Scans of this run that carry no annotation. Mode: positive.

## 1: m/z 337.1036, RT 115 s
334.015  697
334.774  1000

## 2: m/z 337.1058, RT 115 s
277.113  28
337.108  1000

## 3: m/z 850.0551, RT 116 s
245.915  178
299.926  133
359.956  142
410.964  163
431.949  142
469.965  160
501.003  214
563.970  236
583.972  124
636.911  127
675.940  151
675.987  221
695.970  130
788.972  145
807.967  278
808.019  1000
808.122  148
809.012  423

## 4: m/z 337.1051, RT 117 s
335.267  1000

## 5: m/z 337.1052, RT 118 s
229.082  78
337.106  1000

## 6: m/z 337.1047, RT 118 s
103.023  476
218.793  1000

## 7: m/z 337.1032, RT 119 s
337.035  171
337.105  1000

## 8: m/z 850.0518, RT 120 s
228.903  115
236.960  113
249.904  115
250.914  115
268.026  98
299.935  162
319.195  118
451.949  135
543.961  132
563.956  115
675.944  130
693.983  96
808.009  1000
808.942  181
809.025  218
809.910  100
810.069  105
810.891  96

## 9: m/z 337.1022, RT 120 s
86.912  64
334.727  35
337.098  1000

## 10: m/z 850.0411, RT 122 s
228.917  102
245.938  115
297.933  130
297.975  130
319.935  102
321.206  115
324.926  153
328.957  130
337.116  189
359.793  125
451.943  102
523.955  176
636.341  189
675.917  173
676.001  125
808.006  1000
808.987  99
850.044  258

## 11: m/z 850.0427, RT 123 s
173.924  98
221.958  96
237.969  98
245.945  106
247.939  122
267.025  83
315.199  87
325.927  94
337.935  83
370.943  77
449.959  91
543.947  124
563.974  100
675.953  244
807.895  150
807.998  1000
809.018  148
850.034  301

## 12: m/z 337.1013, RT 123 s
335.245  87
337.102  1000

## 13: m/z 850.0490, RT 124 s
221.947  120
245.938  198
255.952  129
318.825  141
329.130  150
339.937  162
340.929  237
346.203  135
359.913  180
360.922  207
563.968  144
695.865  201
807.804  123
807.894  186
807.987  1000
808.067  279
808.950  120
809.009  237

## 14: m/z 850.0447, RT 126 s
174.997  154
248.920  187
249.896  114
299.930  119
360.932  114
431.942  146
432.941  157
451.951  279
523.961  119
564.767  138
637.308  201
655.981  133
667.919  127
675.984  266
807.974  1000
808.029  518
810.012  149
850.052  268

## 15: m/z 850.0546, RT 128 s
236.960  89
254.969  72
299.928  94
341.907  68
359.941  62
411.905  67
451.385  82
475.940  109
561.750  61
563.912  74
602.869  65
631.213  105
675.849  79
675.980  173
694.784  75
808.008  1000
809.011  122
810.028  61

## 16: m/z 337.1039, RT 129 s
195.026  1000

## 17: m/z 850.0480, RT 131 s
236.953  157
245.880  112
287.969  104
311.314  110
340.927  95
355.182  81
389.934  130
411.948  91
451.947  75
471.961  135
563.998  87
567.021  77
592.033  106
655.973  151
670.861  97
807.986  1000
808.930  133
808.999  335

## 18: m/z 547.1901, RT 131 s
221.025  103
337.015  106
337.102  1000
337.178  97
337.658  63
338.103  230
339.711  57
339.769  39
357.227  136
365.121  151

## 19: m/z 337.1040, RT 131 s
252.025  54
337.103  1000

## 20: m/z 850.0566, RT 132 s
161.991  88
250.922  129
256.956  75
266.908  92
299.925  135
319.935  83
507.093  83
535.027  75
543.904  84
544.960  92
563.870  75
563.991  106
675.948  219
676.011  90
717.688  131
807.744  131
808.011  1000
809.994  95

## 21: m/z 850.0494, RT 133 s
185.943  135
245.932  186
289.971  122
297.929  285
339.949  125
358.944  179
430.935  147
456.951  141
461.996  186
543.937  208
675.925  240
675.971  125
676.004  167
677.970  128
807.840  183
807.960  827
808.019  1000
809.022  237

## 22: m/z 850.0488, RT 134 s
184.958  127
219.064  127
309.947  148
337.095  135
355.951  179
359.939  195
429.930  153
471.968  140
543.956  226
585.970  132
655.898  122
675.977  242
677.913  135
694.975  125
807.805  161
808.007  1000
809.016  353
850.052  338

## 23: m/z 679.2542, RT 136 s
295.189  41
319.151  83
337.102  834
338.025  42
338.100  177
363.059  82
365.031  66
365.131  1000
366.140  174
367.131  56
374.900  63
381.112  41
391.083  52
424.251  59
483.135  75
606.036  43
639.969  54
641.327  40

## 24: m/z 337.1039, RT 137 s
249.874  27
337.102  1000

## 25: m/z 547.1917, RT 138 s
130.950  53
160.980  231
215.054  148
233.069  121
273.083  107
337.037  195
337.103  1000
337.207  35
337.731  33
338.062  109
338.107  263
339.107  157
357.827  50
416.044  207

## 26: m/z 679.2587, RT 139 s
155.113  47
243.101  57
254.925  47
254.962  76
299.037  50
337.003  106
337.103  475
338.064  65
338.105  96
365.079  92
365.135  1000
365.973  86
366.135  155
366.150  136
399.161  62
485.076  50
509.137  65
617.096  65

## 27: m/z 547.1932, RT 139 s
160.988  93
233.076  260
249.163  169
253.012  88
283.030  65
305.137  93
337.057  191
337.108  1000
338.021  113
338.108  290
339.181  144
365.111  126
365.134  91
445.779  121
471.335  123

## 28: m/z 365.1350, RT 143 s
215.023  74
251.039  40
339.211  54
360.171  77
365.130  1000

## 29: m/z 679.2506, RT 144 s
274.922  80
317.935  48
337.103  504
338.106  160
365.038  54
365.079  130
365.135  1000
366.099  115
366.138  174
367.079  66
367.148  54
375.136  62
415.944  46
477.242  37
483.121  66
498.455  36
597.907  72
639.100  73

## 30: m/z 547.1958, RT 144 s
187.016  139
233.059  49
233.093  229
234.061  126
234.083  88
267.154  170
337.054  134
337.102  1000
338.104  593
366.155  126
381.177  93
467.073  85
507.178  80
509.265  85
513.095  98
521.743  75

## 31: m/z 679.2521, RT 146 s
322.149  99
332.993  103
337.044  134
337.109  434
338.097  105
339.083  81
362.978  75
363.123  94
365.134  1000
366.139  232
367.145  66
393.099  101
401.098  77
412.898  90
422.144  118
450.922  88
470.311  85
597.921  125

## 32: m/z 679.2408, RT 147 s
161.988  64
178.964  55
229.067  69
299.904  58
335.211  88
337.104  384
338.096  64
340.121  54
357.202  97
365.129  1000
366.079  63
366.150  356
369.400  64
385.984  103
409.268  97
439.139  63
597.954  82
637.535  84

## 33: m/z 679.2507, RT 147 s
187.034  44
244.100  44
289.119  45
317.905  44
337.030  73
337.060  65
337.106  424
338.105  72
339.115  34
344.421  42
365.049  49
365.137  1000
365.261  49
366.146  183
367.139  53
577.916  37
597.957  50
618.127  33

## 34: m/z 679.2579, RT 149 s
243.097  33
259.087  24
294.970  48
337.060  61
337.101  466
338.093  207
339.118  46
364.959  40
365.048  23
365.082  109
365.135  1000
366.089  39
366.132  148
367.114  39
401.867  68
485.062  46
557.298  59
578.104  48

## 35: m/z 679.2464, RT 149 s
317.911  34
335.183  46
337.047  176
337.105  711
338.096  29
339.113  88
365.133  1000
366.079  63
366.132  174
367.138  74
369.923  35
372.010  46
465.943  27
485.077  51
538.310  38
640.013  35
661.282  23

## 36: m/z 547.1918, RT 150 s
163.070  164
202.124  125
207.025  247
233.059  270
233.081  398
239.005  260
326.906  158
337.106  1000
337.166  115
338.110  237
338.339  53
338.365  99
388.458  125
471.071  148
508.265  89

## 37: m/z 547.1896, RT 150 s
162.188  49
233.083  207
234.088  52
321.210  54
336.930  85
337.015  101
337.047  54
337.102  1000
338.111  292
339.109  151
339.206  69
433.029  54
470.823  28
509.229  52

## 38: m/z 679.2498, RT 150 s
295.222  51
324.842  66
337.012  88
337.107  751
338.069  88
338.117  44
339.045  59
364.927  78
365.135  1000
366.128  225
367.099  51
367.149  62
396.034  51
399.167  59
457.219  60
488.894  45
551.200  78
639.986  136

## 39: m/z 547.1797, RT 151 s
233.058  152
233.080  299
250.965  117
259.787  47
337.099  1000
338.076  155
338.111  718
339.086  173
339.123  106
339.243  62
365.092  126
365.167  85
512.927  129
513.190  150

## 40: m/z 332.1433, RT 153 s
89.062  134
149.060  1000
150.046  197
150.066  317
150.973  41
309.156  69
314.169  26
315.113  181

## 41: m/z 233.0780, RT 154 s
204.973  132
228.952  151
233.075  1000

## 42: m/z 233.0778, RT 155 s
198.020  255
199.094  1000

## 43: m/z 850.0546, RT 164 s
167.933  55
175.983  87
266.855  60
299.936  84
335.130  65
339.944  75
359.959  64
389.005  66
408.023  64
431.942  55
451.950  54
471.970  97
543.953  118
563.973  92
675.993  64
807.892  218
808.004  1000
808.992  146

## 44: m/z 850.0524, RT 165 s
249.932  95
255.065  90
338.924  107
361.915  90
431.917  105
431.949  127
442.926  90
555.844  90
563.943  139
675.943  110
675.992  108
695.980  181
807.858  171
807.901  244
807.998  888
808.969  107
809.040  176
850.054  1000

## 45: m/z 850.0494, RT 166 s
175.984  96
227.924  142
254.937  101
279.948  97
319.928  132
328.963  105
339.923  134
411.938  107
442.000  130
461.005  129
543.928  130
543.957  165
675.989  123
807.919  336
807.990  1000
808.951  217
809.021  362
850.047  627

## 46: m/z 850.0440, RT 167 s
176.001  61
297.935  75
299.921  69
315.948  60
543.955  77
596.132  65
627.983  63
635.959  81
675.983  152
676.921  71
695.910  69
807.780  67
808.001  1000
808.722  62
808.881  77
808.984  170
809.979  83
850.045  366

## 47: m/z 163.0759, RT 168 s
105.033  277
163.078  1000

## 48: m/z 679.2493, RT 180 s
197.010  31
236.931  35
337.105  692
338.068  59
338.110  323
339.118  33
365.026  42
365.077  145
365.136  1000
365.232  41
365.275  34
366.092  53
366.141  207
367.139  47
369.106  34
399.244  32
594.021  34
640.021  52

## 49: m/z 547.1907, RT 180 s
105.028  71
205.043  105
233.036  94
233.059  134
233.075  138
234.075  64
337.009  83
337.047  151
337.105  1000
338.024  41
338.066  57
338.099  268
339.118  127
340.734  22
340.937  67
371.213  63
423.170  41
517.177  47

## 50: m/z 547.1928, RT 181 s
125.068  69
233.071  189
234.072  62
285.035  46
287.050  54
290.152  80
311.043  77
313.104  83
319.228  51
337.027  92
337.101  1000
338.071  61
338.098  268
339.224  58
407.038  162
442.851  61
454.949  75
513.189  51

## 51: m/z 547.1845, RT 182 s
221.075  76
233.082  239
234.068  64
253.072  57
267.980  66
320.918  46
321.929  41
336.769  72
337.046  155
337.103  1000
338.108  402
387.055  57
408.078  43
531.192  32
534.005  46

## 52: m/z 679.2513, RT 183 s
163.078  44
233.042  36
251.029  42
253.925  38
321.218  45
337.029  48
337.100  635
338.104  117
353.159  33
365.134  1000
366.083  67
366.110  87
366.144  267
369.130  33
383.153  50
391.093  39
425.060  32
597.962  40

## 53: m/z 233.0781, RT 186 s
177.592  45
233.079  1000

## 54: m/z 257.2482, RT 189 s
163.040  976
164.064  1000
243.142  405

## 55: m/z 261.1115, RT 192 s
219.008  158
261.108  1000

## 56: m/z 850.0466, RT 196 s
230.928  106
245.009  92
245.935  99
319.920  75
320.889  76
339.893  80
451.979  88
563.939  82
655.924  114
655.970  145
675.570  75
675.980  348
737.908  79
807.841  72
808.012  1000
809.007  198
847.363  91
850.059  829

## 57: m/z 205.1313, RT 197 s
178.115  147
205.132  1000

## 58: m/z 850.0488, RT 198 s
227.888  73
232.914  74
236.969  82
245.940  88
321.917  76
328.916  82
337.106  75
523.974  122
563.963  140
583.992  91
675.934  91
676.001  108
677.005  128
807.763  117
808.003  1000
808.996  173
809.058  83
850.060  167

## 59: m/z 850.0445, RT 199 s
238.947  103
247.923  65
249.930  59
251.911  61
299.928  119
335.885  66
407.985  79
483.091  63
502.991  65
543.909  74
543.958  91
563.970  100
564.991  58
675.984  211
677.969  78
808.004  1000
809.013  233
850.052  276

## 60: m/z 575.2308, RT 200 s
105.026  146
106.039  168
197.015  154
233.060  173
261.050  113
261.108  344
294.937  115
336.961  124
337.044  308
337.096  316
338.086  137
338.130  137
339.926  124
365.069  173
365.134  1000
367.145  220
437.176  132
529.089  129

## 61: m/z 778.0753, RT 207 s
82.944  233
160.988  190
217.053  224
221.089  185
225.931  233
247.082  271
339.205  237
375.163  220
418.975  263
449.933  297
493.352  203
541.864  254
541.950  241
693.874  293
693.979  1000
695.020  190
735.985  271
778.079  388

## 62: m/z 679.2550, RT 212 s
195.117  23
249.050  23
285.004  32
337.016  40
337.053  83
337.106  576
338.104  52
339.101  24
365.035  25
365.137  1000
366.094  39
366.143  249
367.133  27
442.025  23
512.026  23
593.963  24
597.936  36
619.989  26

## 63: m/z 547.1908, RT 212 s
185.950  89
202.834  51
233.013  54
233.081  73
234.065  79
303.097  47
319.126  52
323.061  61
335.050  41
336.986  55
337.015  101
337.104  1000
337.216  66
338.101  235
392.911  54
393.030  48
409.039  75
452.106  41

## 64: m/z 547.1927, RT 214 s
152.957  59
164.071  47
217.078  40
233.068  219
233.162  41
250.041  38
251.094  38
308.219  44
336.984  29
337.019  28
337.100  1000
338.103  227
398.859  34
407.093  33
435.073  29
499.112  37
525.283  28
529.166  36

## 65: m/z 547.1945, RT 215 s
192.993  43
233.082  114
235.130  27
249.054  44
265.915  48
300.991  39
311.123  51
321.874  27
329.162  32
337.027  37
337.101  1000
338.048  31
338.105  127
347.024  36
365.089  29
409.065  31
413.201  32
511.136  46

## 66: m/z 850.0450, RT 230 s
232.927  62
245.931  88
248.909  87
287.060  69
295.922  67
339.985  76
359.947  96
387.929  76
543.956  80
551.992  72
655.960  74
675.935  94
675.993  120
807.891  285
808.005  1000
808.110  70
808.949  77
809.011  194

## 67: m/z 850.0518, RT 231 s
229.957  62
236.961  83
245.919  60
299.930  114
317.932  74
319.894  113
319.928  96
655.962  75
675.928  62
675.991  165
739.655  62
789.949  71
807.855  198
808.003  1000
808.684  64
809.010  227
810.013  100
850.046  576

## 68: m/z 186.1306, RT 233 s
85.059  45
100.064  74
125.059  85
127.099  122
127.119  99
145.101  82
153.096  153
163.113  1000
167.104  101
181.123  194
186.133  521

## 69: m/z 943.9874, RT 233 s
183.137  259
241.138  141
337.108  108
365.134  131
381.095  108
388.993  189
407.033  189
422.804  118
511.884  158
572.869  125
631.996  128
632.054  101
637.321  151
662.103  118
693.980  118
885.615  125
892.343  111
944.000  1000

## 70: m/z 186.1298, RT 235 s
89.094  150
121.072  113
127.094  131
163.070  60
163.114  609
164.081  113
164.119  217
181.093  197
181.119  64
182.129  100
186.129  1000

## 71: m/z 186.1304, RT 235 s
89.045  149
121.068  82
127.090  126
135.941  90
139.102  97
144.149  103
145.069  65
163.069  147
163.116  1000
164.109  141
167.037  61
181.039  126
181.126  393
181.944  92
182.132  158
182.900  46
186.127  489

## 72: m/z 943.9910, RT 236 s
233.071  375
265.142  295
366.264  55
390.040  195
429.908  175
461.084  225
574.080  160
639.084  115
657.981  105
664.375  55
673.106  190
764.007  130
843.566  115
902.021  130
943.989  1000

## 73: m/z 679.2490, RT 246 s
333.919  28
337.055  97
337.097  482
337.164  28
338.111  132
339.041  22
339.099  40
363.191  28
365.015  56
365.077  134
365.134  1000
366.137  251
367.078  24
367.157  34
422.161  26
597.950  32
621.049  30
636.050  21

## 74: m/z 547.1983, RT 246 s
115.964  51
197.015  46
233.068  153
233.087  78
247.899  50
337.102  1000
337.214  33
338.106  236
338.148  35
339.099  42
391.057  37
405.020  30
407.004  38
453.271  37
505.277  28
507.250  29
511.176  25
521.272  31

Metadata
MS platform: maXis
Method: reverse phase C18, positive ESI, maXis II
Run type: blank
Project: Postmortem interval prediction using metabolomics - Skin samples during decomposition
